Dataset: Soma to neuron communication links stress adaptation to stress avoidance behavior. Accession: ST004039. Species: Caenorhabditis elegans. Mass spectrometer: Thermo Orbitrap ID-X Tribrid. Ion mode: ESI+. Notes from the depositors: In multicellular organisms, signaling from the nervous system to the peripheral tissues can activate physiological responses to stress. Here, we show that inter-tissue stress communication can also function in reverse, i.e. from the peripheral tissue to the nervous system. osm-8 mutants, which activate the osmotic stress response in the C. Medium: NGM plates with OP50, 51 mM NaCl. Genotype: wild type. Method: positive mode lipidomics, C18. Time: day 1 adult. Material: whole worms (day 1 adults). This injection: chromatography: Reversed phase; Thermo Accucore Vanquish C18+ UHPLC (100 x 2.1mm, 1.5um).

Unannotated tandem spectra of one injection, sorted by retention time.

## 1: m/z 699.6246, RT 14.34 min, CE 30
(415.7339 | 100)
(122.5820 | 92)
(96.4957 | 91)
(86.0437 | 89)

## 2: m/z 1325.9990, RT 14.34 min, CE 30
(685.4353 | 100)
(663.5565 | 63)
(686.4406 | 11)
(495.2719 | 8)
(551.3278 | 7)
(685.5825 | 6)
(607.3861 | 5)
(664.5541 | 4)

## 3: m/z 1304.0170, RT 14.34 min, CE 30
(663.5591 | 100)
(664.5647 | 62)
(495.2654 | 43)
(551.3286 | 40)
(607.3912 | 38)
(552.3300 | 25)
(608.3954 | 24)
(496.2680 | 23)
(664.4596 | 8)
(439.2055 | 7)

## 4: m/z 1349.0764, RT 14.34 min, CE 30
(686.4459 | 100)
(685.4396 | 85)
(663.4506 | 27)
(607.3949 | 23)
(525.6700 | 20)
(872.3318 | 20)
(663.9631 | 19)
(329.0045 | 17)
(230.8693 | 16)

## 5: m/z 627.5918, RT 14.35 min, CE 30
(111.1169 | 100)
(97.3100 | 70)
(71.0855 | 69)
(270.3596 | 63)
(263.9855 | 60)

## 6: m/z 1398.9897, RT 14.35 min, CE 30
(680.8320 | 100)
(337.9890 | 87)
(414.6678 | 87)
(409.8564 | 78)

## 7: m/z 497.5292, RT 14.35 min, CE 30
(97.1010 | 100)
(201.8706 | 88)
(57.5089 | 84)
(152.7377 | 82)
(92.4847 | 81)
(88.6723 | 77)

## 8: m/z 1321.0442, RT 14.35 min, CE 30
(664.4587 | 100)
(608.3966 | 84)
(552.3307 | 65)
(495.2601 | 52)
(1107.3839 | 51)
(998.3249 | 47)
(631.6644 | 47)
(147.9960 | 46)
(174.1084 | 44)

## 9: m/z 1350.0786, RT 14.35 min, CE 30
(686.4412 | 100)
(220.4527 | 69)
(609.0645 | 65)

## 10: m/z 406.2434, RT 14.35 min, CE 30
(72.4281 | 100)
(97.0645 | 97)
(100.1278 | 95)
(50.1007 | 93)
(75.4224 | 86)

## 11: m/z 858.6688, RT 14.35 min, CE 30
(184.0730 | 100)
(675.5292 | 22)
(146.9813 | 13)
(799.5271 | 8)
(800.6172 | 7)
(603.5319 | 5)

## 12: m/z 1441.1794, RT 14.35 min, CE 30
(184.0735 | 100)
(800.6119 | 13)
(989.8034 | 10)
(388.7297 | 10)
(535.0267 | 10)

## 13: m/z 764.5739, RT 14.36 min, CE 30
(102.1275 | 100)
(325.2752 | 5)

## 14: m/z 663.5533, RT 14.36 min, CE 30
(495.2655 | 100)
(663.5558 | 68)
(551.3282 | 60)
(439.2029 | 26)
(607.3910 | 23)
(496.2691 | 9)
(552.3311 | 7)
(383.1411 | 4)

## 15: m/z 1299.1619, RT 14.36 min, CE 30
(173.0806 | 100)
(975.1294 | 4)
(968.0138 | 4)

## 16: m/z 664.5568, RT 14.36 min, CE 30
(496.2689 | 100)
(664.5596 | 86)
(552.3314 | 65)
(495.2654 | 41)
(608.3932 | 26)
(440.2064 | 23)
(551.3286 | 17)
(439.2032 | 14)
(497.2693 | 5)
(553.3333 | 4)

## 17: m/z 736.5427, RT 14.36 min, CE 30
(99.0445 | 100)
(445.7852 | 87)
(232.0272 | 82)
(231.6632 | 78)

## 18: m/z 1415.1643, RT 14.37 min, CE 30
(184.0730 | 100)
(975.1482 | 11)
(297.7298 | 10)
(899.0161 | 10)

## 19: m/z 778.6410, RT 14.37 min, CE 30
(184.0731 | 100)
(185.0766 | 32)
(186.0775 | 22)
(86.0964 | 5)

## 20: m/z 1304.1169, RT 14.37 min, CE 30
(663.5566 | 100)
(551.3288 | 16)
(495.2690 | 13)
(607.3932 | 12)
(664.5624 | 9)

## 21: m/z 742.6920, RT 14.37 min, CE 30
(102.1275 | 100)
(571.5533 | 15)
(229.1189 | 4)

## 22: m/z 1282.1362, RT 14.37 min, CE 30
(173.0808 | 100)
(174.0848 | 10)
(983.1932 | 9)
(681.9193 | 9)
(138.1804 | 9)
(249.1585 | 9)

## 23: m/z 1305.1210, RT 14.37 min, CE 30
(663.5549 | 100)
(664.5604 | 92)
(495.2639 | 18)
(552.3282 | 17)
(607.3912 | 16)
(551.3298 | 15)
(608.3925 | 14)
(496.2710 | 10)
(665.5631 | 6)

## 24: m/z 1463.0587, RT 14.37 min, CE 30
(639.5337 | 100)
(822.5958 | 89)
(823.6097 | 86)
(184.0746 | 61)
(604.5339 | 60)
(763.5266 | 60)
(578.5212 | 58)
(577.5222 | 43)
(640.5378 | 39)
(603.5334 | 39)
(764.5356 | 38)
(605.5297 | 27)

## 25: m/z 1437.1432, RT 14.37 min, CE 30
(577.5178 | 100)
(578.5216 | 81)
(796.5825 | 58)
(737.5057 | 55)
(613.5212 | 53)
(591.5364 | 20)
(797.6093 | 14)
(186.2244 | 12)
(1231.6172 | 12)
(738.5449 | 12)
(614.5374 | 11)
(170.9074 | 10)

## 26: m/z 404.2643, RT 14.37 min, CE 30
(136.7130 | 100)
(228.3111 | 98)
(153.3508 | 86)
(382.0984 | 85)
(70.6786 | 83)
(242.5566 | 82)
(56.4217 | 80)
(156.1139 | 80)
(78.2688 | 73)

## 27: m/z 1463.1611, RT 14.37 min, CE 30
(822.5958 | 100)
(639.5329 | 84)
(763.5263 | 67)
(604.5404 | 62)
(184.0736 | 54)
(577.5192 | 50)
(578.5237 | 46)
(603.5353 | 44)
(617.5423 | 21)
(865.4182 | 17)
(158.1036 | 16)
(1020.3744 | 16)

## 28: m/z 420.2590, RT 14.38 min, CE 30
(63.7868 | 100)
(353.0670 | 87)
(90.3350 | 86)
(385.1624 | 85)

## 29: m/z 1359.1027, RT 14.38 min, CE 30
(577.5206 | 100)
(578.5219 | 90)
(685.3925 | 11)
(313.7335 | 11)
(292.2868 | 9)

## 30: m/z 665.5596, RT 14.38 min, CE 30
(665.5629 | 100)
(497.2714 | 55)
(553.3334 | 41)
(496.2685 | 40)
(552.3315 | 19)
(609.3949 | 18)
(440.2089 | 16)
(441.2107 | 8)
(608.3949 | 5)
(73.9513 | 5)
(605.5385 | 5)
(498.2815 | 4)
(439.2011 | 3)
(551.3320 | 3)
(495.2719 | 3)
(175.1638 | 3)
(445.2085 | 2)

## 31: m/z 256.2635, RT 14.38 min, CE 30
(256.2621 | 100)
(129.9618 | 20)
(209.3786 | 17)
(168.5827 | 17)
(138.4556 | 17)
(80.6840 | 16)

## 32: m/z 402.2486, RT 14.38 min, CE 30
(88.1120 | 100)
(102.8704 | 67)
(156.8967 | 67)
(304.0462 | 65)

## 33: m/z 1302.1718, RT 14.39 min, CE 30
(173.0811 | 100)
(215.6489 | 43)
(1001.8445 | 32)

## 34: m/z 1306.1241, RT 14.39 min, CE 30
(664.5588 | 100)
(663.5552 | 61)
(665.5671 | 39)
(496.2726 | 6)
(551.3362 | 6)
(608.3954 | 5)
(166.0209 | 4)

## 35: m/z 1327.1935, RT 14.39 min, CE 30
(686.4384 | 100)
(685.4333 | 99)
(664.5564 | 42)
(663.5541 | 29)
(380.8798 | 20)
(565.6341 | 18)
(749.7578 | 16)

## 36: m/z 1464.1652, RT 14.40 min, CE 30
(822.6036 | 100)
(639.5324 | 84)
(763.5265 | 79)
(823.6090 | 74)
(184.0739 | 57)
(640.5411 | 51)
(764.5272 | 39)
(1090.4347 | 35)
(355.8756 | 30)

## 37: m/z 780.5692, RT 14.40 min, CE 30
(118.1224 | 100)
(140.0682 | 41)
(184.0737 | 16)
(532.5497 | 7)
(753.7409 | 6)
(474.3141 | 6)
(286.2114 | 6)
(140.1050 | 6)

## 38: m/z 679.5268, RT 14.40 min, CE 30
(495.2707 | 100)
(551.3284 | 90)
(607.3889 | 75)
(161.2706 | 31)
(83.5160 | 29)

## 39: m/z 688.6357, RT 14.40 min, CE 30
(483.7434 | 100)
(326.2809 | 96)
(483.3546 | 94)
(77.9216 | 90)
(249.0322 | 85)
(114.1350 | 82)
(236.9844 | 73)

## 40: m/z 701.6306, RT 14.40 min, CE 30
(404.2112 | 100)
(75.3014 | 97)
(95.6700 | 95)
(122.2891 | 94)
(165.3043 | 91)
(272.5226 | 88)
(132.5533 | 88)

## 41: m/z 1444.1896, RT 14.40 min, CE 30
(184.0740 | 100)
(273.5179 | 62)

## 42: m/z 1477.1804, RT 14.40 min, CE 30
(184.0734 | 100)
(523.7975 | 30)
(738.9546 | 29)
(368.4252 | 28)

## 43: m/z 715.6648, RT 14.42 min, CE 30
(326.2785 | 100)
(325.2736 | 83)
(391.2816 | 49)
(575.5423 | 47)
(95.0853 | 33)
(465.5011 | 31)
(97.1012 | 30)
(145.0104 | 30)
(154.0388 | 26)

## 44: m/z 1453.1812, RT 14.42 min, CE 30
(181.7232 | 100)
(657.7987 | 83)
(162.9467 | 78)

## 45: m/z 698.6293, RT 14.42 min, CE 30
(631.7066 | 100)
(266.0015 | 97)
(356.8315 | 83)
(478.5590 | 79)

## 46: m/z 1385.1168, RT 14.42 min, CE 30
(603.5339 | 100)
(358.9276 | 38)
(163.0312 | 37)

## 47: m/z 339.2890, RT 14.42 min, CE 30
(339.2913 | 100)
(95.0851 | 61)
(61.9745 | 51)
(100.8718 | 48)

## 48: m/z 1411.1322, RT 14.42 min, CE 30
(629.5558 | 100)
(1161.6792 | 63)
(206.1953 | 61)
(296.7947 | 61)

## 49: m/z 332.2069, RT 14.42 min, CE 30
(101.1822 | 100)
(90.1259 | 89)
(215.4420 | 86)
(72.9941 | 85)
(50.5644 | 84)
(69.6466 | 83)
(73.1305 | 80)
(194.6006 | 72)

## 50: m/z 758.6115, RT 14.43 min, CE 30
(184.0730 | 100)
(603.5381 | 14)
(250.2521 | 6)
(617.5499 | 6)
(222.2229 | 6)
(176.9051 | 6)
(112.0217 | 5)
(326.3654 | 5)

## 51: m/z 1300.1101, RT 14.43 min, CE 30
(173.0806 | 100)
(379.3370 | 13)
(888.4971 | 12)
(882.3576 | 12)
(1130.5016 | 11)
(200.8563 | 11)
(1046.6130 | 11)
(323.0222 | 10)
(669.6233 | 10)

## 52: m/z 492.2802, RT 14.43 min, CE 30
(102.1278 | 100)
(417.7932 | 40)
(214.6527 | 36)

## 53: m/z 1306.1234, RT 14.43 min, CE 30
(665.5616 | 100)
(664.5548 | 100)
(258.7590 | 55)
(360.0487 | 52)

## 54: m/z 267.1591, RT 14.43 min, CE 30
(164.8833 | 100)
(267.1564 | 100)
(254.1842 | 96)
(118.0562 | 89)
(84.0325 | 89)

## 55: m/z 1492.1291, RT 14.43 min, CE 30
(184.0730 | 100)
(356.6537 | 12)
(795.6508 | 11)
(306.6250 | 11)
(163.3541 | 11)

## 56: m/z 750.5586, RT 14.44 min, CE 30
(88.1119 | 100)
(184.0726 | 8)

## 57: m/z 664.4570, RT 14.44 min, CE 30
(496.2687 | 100)
(552.3312 | 69)
(495.2647 | 50)
(608.3952 | 27)
(440.2065 | 23)
(439.2027 | 17)
(551.3276 | 15)
(383.1425 | 5)
(603.5352 | 5)
(497.2734 | 5)

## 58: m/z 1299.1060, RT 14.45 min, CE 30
(173.0812 | 100)
(1059.0872 | 29)
(478.3179 | 28)
(477.1814 | 27)
(503.2618 | 27)
(255.7837 | 23)

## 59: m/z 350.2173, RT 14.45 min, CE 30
(128.8789 | 100)
(72.6413 | 96)
(265.7456 | 95)

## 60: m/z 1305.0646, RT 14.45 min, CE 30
(663.5577 | 100)
(664.5618 | 96)
(580.5966 | 15)
(1162.0145 | 15)
(152.9877 | 12)
(834.1824 | 12)
(331.1458 | 11)
